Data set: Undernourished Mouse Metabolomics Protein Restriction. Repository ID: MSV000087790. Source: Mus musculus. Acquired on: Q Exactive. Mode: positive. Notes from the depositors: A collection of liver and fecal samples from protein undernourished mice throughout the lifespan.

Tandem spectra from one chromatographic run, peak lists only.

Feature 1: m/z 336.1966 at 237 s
vs (60-100%) at m/z 72.0819.
s (25-60%) at m/z 120.0827,143.1202,171.1155.
m (5-25%) at m/z 159.0941,166.0889,237.1274.
w (0-5%) at m/z 55.0553,97.0661,123.0828,132.0832,169.0887.

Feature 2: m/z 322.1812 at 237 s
vs (60-100%) at m/z 72.0819,120.0827,129.1043.
s (25-60%) at m/z 157.0997,166.0889.
m (5-25%) at m/z 55.0554.
w (0-5%) at m/z 86.0978,114.0573,169.0223,223.1105.

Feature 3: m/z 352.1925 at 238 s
vs (60-100%) at m/z 72.0819,159.1154.
s (25-60%) at m/z 187.1105.
m (5-25%) at m/z 60.0455,87.0566,114.0933,120.0827,166.0891.
w (0-5%) at m/z 55.0555,60.0483,67.0554,70.0663,79.0557,86.0980,96.0825,121.0304,148.8887,315.6567.

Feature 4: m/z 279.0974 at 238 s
vs (60-100%) at m/z 120.0826.
s (25-60%) at m/z 86.0977,279.0967.
m (5-25%) at m/z 92.0508,108.0458,124.0888,149.0256,201.0496,204.0470,219.0605.
w (0-5%) at m/z 69.0710,103.0558,132.1039,156.0142,166.0891,233.1689.

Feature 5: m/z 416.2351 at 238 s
vs (60-100%) at m/z 202.1105,416.2341.
s (25-60%) at m/z 81.0711,84.0820,99.0455,123.1187,145.0519,216.1263.
m (5-25%) at m/z 70.0662,72.0820,86.0978,95.0870,101.0249,102.0929,115.0405,136.0780,159.0674,223.1113.

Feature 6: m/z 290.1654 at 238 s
vs (60-100%) at m/z 169.0885.
s (25-60%) at m/z 81.0711,101.0612,109.0664,111.0457,121.1030,127.0772,139.1135,227.1325.
m (5-25%) at m/z 84.0821,123.0824,123.1187,159.0944,167.1095,185.1199,209.1211,273.1373,290.1623.

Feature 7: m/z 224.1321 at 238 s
vs (60-100%) at m/z 93.0714,224.1315.
s (25-60%) at m/z 121.0667,165.0572.
m (5-25%) at m/z 58.0663,60.0819,79.0554,91.0556,95.0507,119.0510.
w (0-5%) at m/z 56.9435,79.0512,95.9365,103.0555,105.0463,113.9655,114.9501,155.9766.

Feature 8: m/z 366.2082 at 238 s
vs (60-100%) at m/z 72.0819,201.1265.
s (25-60%) at m/z 74.0612,120.0828,128.1090,173.1312.
m (5-25%) at m/z 55.0553,56.0506,86.0977,110.0977,136.0643,166.0890,191.0878,267.1375,303.1424.
w (0-5%) at m/z 70.0661,120.0497,366.2096.

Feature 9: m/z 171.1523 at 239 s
vs (60-100%) at m/z 72.0455,89.0723,171.1517.
s (25-60%) at m/z 83.0867,148.9793.
m (5-25%) at m/z 55.0553,72.0819,89.9413,107.9521,111.0459,111.0822,125.0979,130.9685.
w (0-5%) at m/z 71.9305,79.0556,93.0716,100.1136,107.0873.

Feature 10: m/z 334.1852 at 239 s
vs (60-100%) at m/z 56.0506,104.0544,175.0927,203.0879.
s (25-60%) at m/z 61.0117,86.0978,130.0705,132.1039,203.1428.
m (5-25%) at m/z 74.0612,75.0275,101.0724,127.0886,158.0654,173.1317,174.1352,316.1702,334.1856.

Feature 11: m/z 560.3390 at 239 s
vs (60-100%) at m/z 86.0977.
s (25-60%) at m/z 72.0819.
m (5-25%) at m/z 60.0455,84.0457,102.0565,126.0570,132.1039,185.1677,213.1630,330.1706,342.2072,348.1815.
w (0-5%) at m/z 69.0710,199.0747,201.1266,219.1377,429.2412,560.3363.

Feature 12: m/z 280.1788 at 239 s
vs (60-100%) at m/z 86.0977.
s (25-60%) at m/z 87.1010.
m (5-25%) at m/z 69.0709,120.0827,121.0861,280.1778.
w (0-5%) at m/z 70.0743,150.0294,166.0886,167.0920,220.0632.

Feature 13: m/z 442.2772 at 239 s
vs (60-100%) at m/z 72.0819,107.0508,206.1207,442.2764.
m (5-25%) at m/z 70.0661,84.0822,86.0977,100.0774,112.1137,149.0620,205.1367,229.1583,276.2105,425.2513.
w (0-5%) at m/z 58.0662,220.1362,277.1954,294.2224.

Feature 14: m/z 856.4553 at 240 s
vs (60-100%) at m/z 70.0663,155.0839.
s (25-60%) at m/z 86.0977,127.0886,284.1282,643.3398.
m (5-25%) at m/z 72.0819,84.0457,102.0568,141.1044,173.1312,186.1272,197.1316,256.1327,369.2192,397.2151,496.2830,610.3289.

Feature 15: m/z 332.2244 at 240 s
vs (60-100%) at m/z 86.0977,173.1311.
s (25-60%) at m/z 201.1266.
m (5-25%) at m/z 60.0455,69.0711,87.0566,128.1091,132.1038.
w (0-5%) at m/z 72.0820,121.1032,139.1141,203.1306,259.1935.

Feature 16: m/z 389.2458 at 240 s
vs (60-100%) at m/z 86.0977.
s (25-60%) at m/z 173.1311,189.1263,201.1266.
m (5-25%) at m/z 60.0455,83.0869,87.0565,126.0935,136.0779,164.0730,182.0841.
w (0-5%) at m/z 55.0553,70.0663,128.1088,291.1753,309.1855,314.2121.

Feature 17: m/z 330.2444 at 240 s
vs (60-100%) at m/z 72.0819.
s (25-60%) at m/z 171.1519,199.1472.
m (5-25%) at m/z 55.0554,86.0977.
w (0-5%) at m/z 185.1680,231.1740.

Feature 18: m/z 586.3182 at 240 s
vs (60-100%) at m/z 86.0977.
s (25-60%) at m/z 70.0661,72.0819,84.0456,102.0565,231.1014,259.0965,372.1819.
m (5-25%) at m/z 84.0821,116.0726,129.0682,167.0842,195.0793,213.0900,215.1430,241.0846,354.1698,471.2539.

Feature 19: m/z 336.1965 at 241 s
vs (60-100%) at m/z 72.0819,143.1201.
s (25-60%) at m/z 120.0826,171.1152.
m (5-25%) at m/z 81.0712,101.0612,109.0663,123.0826,166.0885.
w (0-5%) at m/z 55.0553,56.0506,97.0663,111.0454,125.0611,169.0874,188.0734,265.1558,271.6981.

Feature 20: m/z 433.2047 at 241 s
vs (60-100%) at m/z 308.1174.
s (25-60%) at m/z 89.0610,216.1052.
m (5-25%) at m/z 57.0710,70.0663,71.0866,72.0820,86.0977,120.0827,133.0878,149.0258,162.0943,188.0737,206.0847,244.1002,262.1103,290.1069,312.1431.

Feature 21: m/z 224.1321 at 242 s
vs (60-100%) at m/z 93.0713,224.1316.
s (25-60%) at m/z 165.0570.
m (5-25%) at m/z 58.0663,60.0819,79.0555,91.0556,119.0511,121.0666.
w (0-5%) at m/z 53.0397,77.0396,81.0854,95.0507,97.9711,103.0553,105.0463,113.9654,155.9772.

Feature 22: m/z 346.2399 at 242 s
vs (60-100%) at m/z 187.1470.
s (25-60%) at m/z 74.0612,86.0977,215.1424.
m (5-25%) at m/z 56.0506,69.0710,84.0457,101.0726,142.1250,143.1202.
w (0-5%) at m/z 58.0663,70.0662,102.0567,124.1138,126.0934,146.1194.

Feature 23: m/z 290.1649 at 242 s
vs (60-100%) at m/z 169.0885.
s (25-60%) at m/z 101.0612,109.0665,111.0459,127.0776,139.1138,227.1314,273.1373.
m (5-25%) at m/z 59.0501,81.0711,121.1030,123.0823,123.1186,145.1036,167.1093,185.1205,255.1269,290.1637.

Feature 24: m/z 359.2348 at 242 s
vs (60-100%) at m/z 86.0978,200.1425.
s (25-60%) at m/z 228.1378.
m (5-25%) at m/z 69.0710,87.0567,98.0251,132.1043,141.1044,155.1204,183.1154.
w (0-5%) at m/z 70.0662,96.0823,110.0252,110.0980,138.0936,166.0888,325.1800,342.2058.

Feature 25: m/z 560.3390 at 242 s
vs (60-100%) at m/z 86.0978.
s (25-60%) at m/z 72.0819.
m (5-25%) at m/z 70.0663,84.0457,102.0566,126.0566,132.1040,185.1677,213.1632,219.1371,330.1701,342.2063,348.1805.
w (0-5%) at m/z 60.0455,69.0709,201.1267,429.2396,560.3376.

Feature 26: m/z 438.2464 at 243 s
vs (60-100%) at m/z 147.0463.
s (25-60%) at m/z 72.0819,204.1051,292.2060,438.2451.
m (5-25%) at m/z 91.0556,119.0511,274.1951,275.1804.
w (0-5%) at m/z 70.0662,86.0976,112.1136,120.0824,203.1206,221.1315,421.2197.

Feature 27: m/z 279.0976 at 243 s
vs (60-100%) at m/z 86.0977.
m (5-25%) at m/z 69.0710,120.0827,149.0257,166.0889,279.0970.
w (0-5%) at m/z 92.0510,108.0461,124.0889,201.0493,204.0469,219.0602.

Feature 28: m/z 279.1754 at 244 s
vs (60-100%) at m/z 86.0977.
m (5-25%) at m/z 69.0710,108.0461,120.0826,124.0889,149.0257,201.0492,204.0470,219.0604,279.1747.
w (0-5%) at m/z 92.0511,156.0138,166.0889.

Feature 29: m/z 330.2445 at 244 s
vs (60-100%) at m/z 72.0819.
s (25-60%) at m/z 171.1518,199.1473.
m (5-25%) at m/z 55.0554.
w (0-5%) at m/z 86.0976,132.1038,231.1745.

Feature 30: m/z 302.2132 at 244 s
vs (60-100%) at m/z 86.0977.
m (5-25%) at m/z 69.0711,132.1042,143.1201,171.1152,189.1259.
w (0-5%) at m/z 302.2116.

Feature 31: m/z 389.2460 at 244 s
vs (60-100%) at m/z 86.0977.
s (25-60%) at m/z 164.0728,173.1311,182.0836.
m (5-25%) at m/z 55.0552,60.0455,70.0663,72.0819,83.0867,84.0819,87.0564,126.0932,136.0782,188.8571,189.1264,201.1260,291.1771.

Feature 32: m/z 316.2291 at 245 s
vs (60-100%) at m/z 86.0977.
s (25-60%) at m/z 157.1360,185.1313.
m (5-25%) at m/z 132.1039.
w (0-5%) at m/z 69.0711.

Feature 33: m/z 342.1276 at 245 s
vs (60-100%) at m/z 225.1154,307.0890.
s (25-60%) at m/z 70.0663,109.0302.
m (5-25%) at m/z 86.0976,107.0507,111.0458,111.0823,133.1035,161.0990,163.1140,189.0942,191.1094,207.1052,209.1206,227.1313,229.1583,289.0779.

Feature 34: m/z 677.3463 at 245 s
vs (60-100%) at m/z 86.0977,189.0900,217.0850.
s (25-60%) at m/z 60.0455,84.0456,102.0566,126.0570,154.0522,171.0790,173.1314,199.0739,415.1511,433.1620,528.2375.
m (5-25%) at m/z 70.0663,87.0566,346.1287,546.2483.

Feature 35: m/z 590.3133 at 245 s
vs (60-100%) at m/z 84.0456,86.0977.
s (25-60%) at m/z 60.0455,102.0565,173.1312.
m (5-25%) at m/z 69.0710,70.0663,167.0841,201.1268,231.1010,241.0856,259.0965,310.1090,328.1190,346.1288,395.1986,413.2079,441.2047.

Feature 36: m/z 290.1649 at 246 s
vs (60-100%) at m/z 169.0885.
s (25-60%) at m/z 109.0665,127.0773,227.1310,273.1374.
m (5-25%) at m/z 81.0711,101.0613,111.0458,121.1030,123.0824,123.1188,139.1140,157.1252,167.1091,185.1201,237.1155,255.1260,290.1650.

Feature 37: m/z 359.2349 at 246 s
vs (60-100%) at m/z 86.0977,200.1424.
m (5-25%) at m/z 69.0710,87.0566,96.0824,98.0255,132.1037,141.1045,155.1204,183.1157,228.1380.
w (0-5%) at m/z 70.0663,84.0822,113.1090,138.0933,166.0886,180.9303,325.1828.

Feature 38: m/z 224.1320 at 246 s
vs (60-100%) at m/z 93.0713,224.1314.
s (25-60%) at m/z 121.0667,165.0573.
m (5-25%) at m/z 58.0662,60.0819,79.0554,91.0557,119.0510.
w (0-5%) at m/z 53.0397,77.0397,95.0506,103.0560,141.9615,155.9769,159.9707,176.0290,200.9759.

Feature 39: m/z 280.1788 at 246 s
vs (60-100%) at m/z 120.0827,121.0861.
s (25-60%) at m/z 86.0977.
m (5-25%) at m/z 87.1011,280.1773.
w (0-5%) at m/z 103.0558,104.0591,132.1037,149.0260,150.0285,167.0914,220.0633,234.1707.

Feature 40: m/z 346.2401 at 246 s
vs (60-100%) at m/z 86.0977.
s (25-60%) at m/z 74.0611,187.1469,215.1421.
m (5-25%) at m/z 56.0506,69.0710,101.0723,132.1037,142.1246,233.1527.
w (0-5%) at m/z 58.0662,95.0870,152.1101,168.1427,197.1310,227.0410,243.1369,328.2277.

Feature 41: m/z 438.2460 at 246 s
vs (60-100%) at m/z 147.0463.
s (25-60%) at m/z 204.1049,292.2063,438.2449.
m (5-25%) at m/z 72.0819,86.0977,91.0556,119.0508,203.1206,275.1796.
w (0-5%) at m/z 70.0662,84.0820,112.1145,120.0823,218.1205,221.1317,274.1949,382.0653.

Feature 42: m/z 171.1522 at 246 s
vs (60-100%) at m/z 72.0455,89.0723,171.1517.
s (25-60%) at m/z 83.0868,86.0977,148.9792.
m (5-25%) at m/z 55.0554,69.0711,71.9304,75.0566,79.0555,89.9412,107.0870,107.9522,111.0455,111.0821,125.0984,130.9684.

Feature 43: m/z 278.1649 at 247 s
vs (60-100%) at m/z 97.0663,115.0772.
s (25-60%) at m/z 120.0828,125.0619.
m (5-25%) at m/z 55.0553,57.0347,69.0710,79.0555,81.0710,86.0977,91.0556,101.0614,109.0665,111.0459,123.0822,143.0729,165.0936,169.0885.

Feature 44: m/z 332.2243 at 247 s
vs (60-100%) at m/z 86.0977,173.1311.
s (25-60%) at m/z 201.1263.
m (5-25%) at m/z 60.0455,69.0710,87.0564,128.1091,132.1039,203.1305,219.1369,259.1935.
w (0-5%) at m/z 81.0713,93.0714,95.0871,121.1029,139.1147,169.0879,245.1899.

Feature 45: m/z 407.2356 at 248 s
vs (60-100%) at m/z 86.0977,120.0827.
s (25-60%) at m/z 84.0456,166.0888,196.1477.
m (5-25%) at m/z 70.0663,83.0616,101.0725,129.0676,131.1203,171.1153,197.1313,214.1579,224.1430,237.1265,242.1535,389.2231,407.2379.

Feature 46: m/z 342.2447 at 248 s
vs (60-100%) at m/z 70.0662.
s (25-60%) at m/z 229.1581.
m (5-25%) at m/z 86.0977,183.1519,211.1469,225.1149,307.0895,342.2429.
w (0-5%) at m/z 69.0708,109.0300,111.0453,127.1576,161.0981,189.0950,209.1208,227.1312,306.1033,307.1220.

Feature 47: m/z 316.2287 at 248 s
vs (60-100%) at m/z 86.0977.
s (25-60%) at m/z 157.1360,185.1313.
m (5-25%) at m/z 132.1040,203.1433.
w (0-5%) at m/z 69.0711.

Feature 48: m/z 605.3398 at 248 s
vs (60-100%) at m/z 70.0663,279.1380.
s (25-60%) at m/z 72.0819,214.1220.
m (5-25%) at m/z 86.0977,169.1000,197.0942,327.2072.
w (0-5%) at m/z 55.0554,84.0458,84.0821,87.0567,120.0820,129.1045,155.1195,186.1264,392.2234,600.9019.

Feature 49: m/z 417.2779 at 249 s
vs (60-100%) at m/z 86.0978.
s (25-60%) at m/z 72.0819.
m (5-25%) at m/z 55.0553,70.0663,100.0771,159.1153,187.1106,229.1585,231.1739,245.1896,268.1704,286.1812.
w (0-5%) at m/z 69.0711,74.0611,145.0990,155.0840,173.0948,187.1471.

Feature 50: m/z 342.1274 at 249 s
vs (60-100%) at m/z 70.0662.
s (25-60%) at m/z 229.1581.
m (5-25%) at m/z 86.0978,183.1522,211.1477,225.1158,307.0905.
w (0-5%) at m/z 69.0711,81.0713,107.0506,109.0300,111.0823,161.0992,189.0934,207.1043,209.1207,227.1318,289.0814.

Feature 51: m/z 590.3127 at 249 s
vs (60-100%) at m/z 86.0978.
s (25-60%) at m/z 60.0456,84.0457,102.0565,173.1313.
m (5-25%) at m/z 70.0663,72.0819,129.0683,195.0800,201.1264,231.1004,241.0856,328.1187,346.1289,395.1981,413.2086,441.2039,459.2176.

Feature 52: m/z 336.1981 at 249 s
vs (60-100%) at m/z 86.0977.
s (25-60%) at m/z 120.0826.
m (5-25%) at m/z 69.0710,166.0890,171.1156,223.1115.
w (0-5%) at m/z 81.0712,97.0663,101.0612,115.0772,123.0822,125.0977,135.0827,143.1199,177.1057,181.0875,199.0992,336.1969.

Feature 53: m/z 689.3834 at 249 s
vs (60-100%) at m/z 72.0819,86.0977.
s (25-60%) at m/z 70.0662,84.0457,102.0564,215.1426.
m (5-25%) at m/z 60.0455,84.0819,129.0678,129.1042,132.1039,197.1317,201.1263,229.1217,243.1368,324.1951,330.1696,348.1795.

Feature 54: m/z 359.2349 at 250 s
vs (60-100%) at m/z 86.0977,200.1423.
s (25-60%) at m/z 228.1380.
m (5-25%) at m/z 69.0710,87.0567,98.0251,113.1090,132.1042,138.0935,141.1043,155.1204,183.1153.
w (0-5%) at m/z 88.0407,96.0825,110.0253,143.1203,171.1151,245.1890.

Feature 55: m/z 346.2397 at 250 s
vs (60-100%) at m/z 86.0977,187.1467.
s (25-60%) at m/z 74.0611,215.1420.
m (5-25%) at m/z 56.0506,101.0725,132.1040,142.1244,233.1534.
w (0-5%) at m/z 58.0663,69.0710,81.0712,84.0456,86.0613,143.1197,169.1357,197.1319,346.2366.

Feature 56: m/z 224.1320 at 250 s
vs (60-100%) at m/z 93.0713,224.1313.
s (25-60%) at m/z 165.0571.
m (5-25%) at m/z 58.0662,60.0818,79.0554,91.0556,95.0504,119.0510,121.0666.
w (0-5%) at m/z 53.0396,77.0396,103.0560,105.0464,113.9654,119.0589,155.9771.

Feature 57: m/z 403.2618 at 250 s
vs (60-100%) at m/z 86.0977.
m (5-25%) at m/z 60.0455,72.0820,74.0611,132.1039,143.1203,157.1363,173.1315,185.1316,187.1468,219.1374,272.1638.
w (0-5%) at m/z 69.0708,171.1160,201.1267,215.1424,245.1892,385.2517.

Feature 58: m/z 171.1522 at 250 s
vs (60-100%) at m/z 72.0455,89.0723,171.1518.
s (25-60%) at m/z 55.0553,83.0868,86.0976,111.0822,125.0981,148.9791.
m (5-25%) at m/z 69.0710,79.0554,89.9412,93.0712,107.0872,107.9520,111.0457,130.9684,153.0933.

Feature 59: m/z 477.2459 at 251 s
vs (60-100%) at m/z 72.0819,104.0545,158.1023,203.1246,231.1193.
s (25-60%) at m/z 56.0506,61.0118,70.0663,86.0978,247.1327,346.1485.
m (5-25%) at m/z 89.0611,110.0980,132.1043,133.0879,162.0939,201.1266,206.0841.

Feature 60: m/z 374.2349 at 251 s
vs (60-100%) at m/z 86.0977.
s (25-60%) at m/z 243.1376.
m (5-25%) at m/z 84.0456,102.0565,126.0237,132.1040,197.1314,215.1423.
w (0-5%) at m/z 69.0710,107.0508,129.0679,157.1361,261.1486.
